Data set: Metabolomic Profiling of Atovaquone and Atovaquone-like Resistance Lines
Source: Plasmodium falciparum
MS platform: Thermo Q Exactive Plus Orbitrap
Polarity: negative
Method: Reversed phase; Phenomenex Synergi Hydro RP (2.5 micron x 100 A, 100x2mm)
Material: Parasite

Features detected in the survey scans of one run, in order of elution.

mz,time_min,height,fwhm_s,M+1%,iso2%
273.113,14.51,8.5e4,12,-,-
315.076,14.51,6.3e4,7,-,-
249.134,14.51,5.0e4,24,-,-
317.197,14.52,3.1e5,7,16,-
206.109,14.52,1.4e5,10,-,-
113.097,14.52,8.4e4,9,-,-
699.362,14.52,8.1e4,6,-,-
389.255,14.52,8.0e4,11,-,-
535.242,14.52,6.6e4,7,-,-
521.271,14.52,5.7e4,5,-,-
357.169,14.52,5.4e4,6,-,-
420.260,14.52,4.9e4,14,-,-
159.124,14.53,3.3e5,4,-,-
159.121,14.53,1.8e5,6,-,-
159.138,14.53,1.6e5,9,-,-
159.132,14.53,1.1e5,7,-,-
248.116,14.53,8.1e4,10,-,-
197.076,14.53,4.7e4,10,-,-
131.071,14.54,3.2e5,9,-,-
405.112,14.54,5.4e4,12,-,-
421.182,14.54,4.7e4,6,-,-
159.067,14.55,1.4e5,3,-,-
389.302,14.55,1.3e5,13,-,-
335.208,14.55,1.3e5,13,-,-
159.132,14.55,6.2e4,6,-,-
347.208,14.55,5.6e4,11,-,-
337.164,14.56,3.2e5,6,20,-
468.331,14.56,2.0e5,7,-,-
263.134,14.56,7.1e4,13,-,-
573.485,14.56,7.0e4,7,-,-
361.235,14.56,5.4e4,9,-,-
441.333,14.56,5.1e4,14,-,-
159.322,14.56,4.9e4,7,-,-
454.334,14.57,8.5e4,7,-,-
237.074,14.58,2.0e5,7,-,-
396.273,14.58,6.5e4,14,-,-
345.209,14.58,6.4e4,14,-,-
257.187,14.58,5.9e4,22,-,-
179.035,14.58,5.7e4,8,-,-
442.317,14.58,5.0e4,5,-,-
126.056,14.58,4.9e4,7,-,-
225.074,14.58,4.8e4,19,-,-
516.410,14.58,4.7e4,13,-,-
159.083,14.59,2.3e5,10,-,-
343.297,14.59,1.2e5,14,-,-
219.124,14.59,1.1e5,32,-,-
321.228,14.59,7.4e4,9,-,-
400.234,14.59,6.9e4,12,-,-
373.271,14.59,5.7e4,74,-,-
348.256,14.59,5.7e4,11,-,-
238.145,14.59,5.0e4,12,-,-
385.271,14.59,4.8e4,15,-,-
246.038,14.59,4.6e4,8,-,-
368.242,14.60,1.7e5,7,25,-
159.067,14.60,1.4e5,6,-,-
392.265,14.60,1.2e5,18,-,-
139.077,14.60,9.0e4,14,-,-
167.119,14.60,8.4e4,10,-,-
261.096,14.60,6.7e4,5,-,-
186.077,14.61,1.1e5,15,-,-
258.098,14.61,7.5e4,6,-,-
322.216,14.61,5.1e4,8,-,-
225.161,14.61,1.0e5,9,-,-
317.216,14.61,5.9e4,11,-,-
236.166,14.61,5.7e4,6,-,-
125.024,14.61,4.6e4,3,-,-
145.068,14.62,8.3e4,5,-,-
245.151,14.62,6.2e4,20,-,-
530.417,14.62,5.7e4,6,-,-
258.135,14.63,1.9e5,63,-,-
384.239,14.63,1.6e5,11,-,-
196.134,14.63,1.5e5,12,-,-
145.104,14.63,1.2e5,3,-,-
180.103,14.63,1.0e5,58,-,-
231.087,14.63,7.7e4,8,-,-
192.067,14.63,6.4e4,9,-,-
377.294,14.63,5.3e4,14,-,-
278.176,14.63,5.1e4,5,-,-
243.171,14.64,2.6e5,34,14,-
316.213,14.64,2.5e5,13,-,-
303.076,14.64,1.6e5,8,-,-
213.075,14.64,1.5e5,8,-,-
159.117,14.64,1.4e5,8,-,-
159.089,14.64,1.2e5,6,-,-
301.166,14.64,5.5e4,6,-,-
203.046,14.64,4.8e4,5,-,-
290.187,14.64,4.6e4,8,-,-
313.183,14.65,3.2e5,8,17,-
312.187,14.65,8.0e4,6,-,-
299.167,14.65,7.4e4,5,-,-
188.098,14.65,6.4e4,10,-,-
255.121,14.65,6.3e4,8,-,-
225.133,14.65,5.0e4,8,-,-
245.120,14.66,1.3e5,10,-,-
432.333,14.66,1.3e5,8,31,-
279.148,14.66,8.6e4,12,-,-
207.105,14.66,5.4e4,6,-,-
389.266,14.67,3.3e5,7,20,-
189.094,14.67,2.9e5,11,-,-
313.163,14.67,2.3e5,6,17,-
285.255,14.67,1.3e5,12,-,-
390.250,14.67,1.3e5,24,24,-
304.213,14.67,1.0e5,18,-,-
431.349,14.67,9.0e4,8,-,-
370.224,14.67,7.6e4,7,-,-
487.412,14.67,6.0e4,7,-,-
378.250,14.67,5.7e4,7,-,-
321.192,14.67,4.8e4,7,-,-
191.090,14.68,1.9e5,8,-,-
445.365,14.68,1.2e5,20,26,-
359.255,14.68,1.1e5,27,-,-
312.143,14.68,1.0e5,6,-,-
232.105,14.68,8.2e4,10,-,-
445.329,14.68,5.0e4,24,-,-
373.235,14.68,4.7e4,8,-,-
226.070,14.69,2.9e5,9,-,-
344.208,14.69,2.3e5,13,-,-
250.115,14.69,1.9e5,9,-,-
253.145,14.69,1.2e5,8,-,-
326.159,14.69,1.1e5,9,-,-
294.169,14.69,7.3e4,12,-,-
116.072,14.69,6.9e4,11,-,-
274.130,14.69,4.9e4,20,-,-
145.105,14.70,1.2e5,5,-,-
331.260,14.70,1.1e5,12,-,-
255.085,14.70,9.9e4,9,-,-
319.176,14.70,9.4e4,9,-,-
190.093,14.70,5.6e4,6,-,-
302.056,14.70,5.2e4,7,-,-
402.250,14.71,2.1e5,36,-,-
145.099,14.71,9.6e4,6,-,-
167.071,14.71,9.3e4,22,-,-
417.261,14.71,8.4e4,9,-,-
245.187,14.71,7.0e4,9,-,-
171.122,14.71,5.1e4,35,-,-
355.174,14.71,4.9e4,9,-,-
372.203,14.72,6.3e4,11,-,-
279.106,14.73,7.5e4,6,-,-
152.072,14.75,9.2e4,24,-,-
188.093,14.77,2.0e5,9,-,-
181.123,14.77,4.7e4,6,-,-
182.082,14.79,6.8e4,18,-,-
153.092,14.79,6.6e4,15,-,-
197.082,14.80,1.8e5,17,-,-
128.108,14.80,9.7e4,8,-,-
166.087,14.80,7.6e4,9,-,-
374.219,14.82,6.5e4,21,-,-
184.134,14.84,1.0e5,17,-,-
179.035,14.84,7.5e4,8,-,-
204.124,14.86,1.5e5,53,-,-
217.072,14.86,1.4e5,15,-,-
125.061,14.86,1.1e5,14,-,-
257.151,14.86,7.8e4,12,-,-
403.253,14.86,5.9e4,36,-,-
258.207,14.87,2.2e5,14,13,-
241.069,14.87,1.0e5,11,-,-
330.192,14.87,8.7e4,32,-,-
169.050,14.87,6.1e4,9,-,-
414.261,14.87,6.0e4,9,-,-
171.079,14.87,5.5e4,7,-,-
265.091,14.87,5.4e4,12,-,-
328.250,14.88,2.7e5,12,21,-
180.034,14.88,1.6e5,6,-,-
276.107,14.88,7.1e4,11,-,-
291.201,14.88,6.1e4,12,-,-
240.124,14.89,3.2e5,17,-,-
202.109,14.89,2.4e5,20,-,-
401.266,14.89,1.8e5,8,20,-
388.235,14.89,1.6e5,13,24,-
126.092,14.89,1.1e5,8,-,-
237.074,14.89,1.0e5,9,-,-
278.116,14.89,7.0e4,15,-,-
268.150,14.89,6.2e4,11,-,-
196.025,14.90,3.2e5,7,-,-
137.024,14.90,2.9e5,7,-,-
272.223,14.90,2.9e5,9,19,-
376.271,14.90,1.9e5,12,-,-
399.250,14.90,1.6e5,11,-,-
266.153,14.90,1.5e5,11,-,-
191.092,14.90,1.4e5,40,-,-
252.085,14.90,1.2e5,9,-,-
345.240,14.90,8.0e4,12,-,-
369.203,14.90,7.4e4,9,-,-
125.023,14.90,6.4e4,12,-,-
169.106,14.90,6.0e4,8,-,-
413.230,14.90,5.2e4,9,-,-
328.213,14.90,5.0e4,15,-,-
202.072,14.90,4.9e4,6,-,-
352.174,14.91,7.8e4,7,-,-
250.181,14.91,6.7e4,7,-,-
420.261,14.91,6.2e4,15,-,-
457.328,14.91,5.2e4,14,-,-
418.245,14.91,5.1e4,22,-,-
282.208,14.92,2.0e5,14,18,-
261.134,14.92,1.4e5,8,-,-
459.344,14.92,6.9e4,38,-,-
243.124,14.92,6.5e4,35,-,-
415.245,14.92,5.5e4,11,-,-
296.184,14.93,2.4e5,21,16,-
239.093,14.93,1.4e5,7,-,-
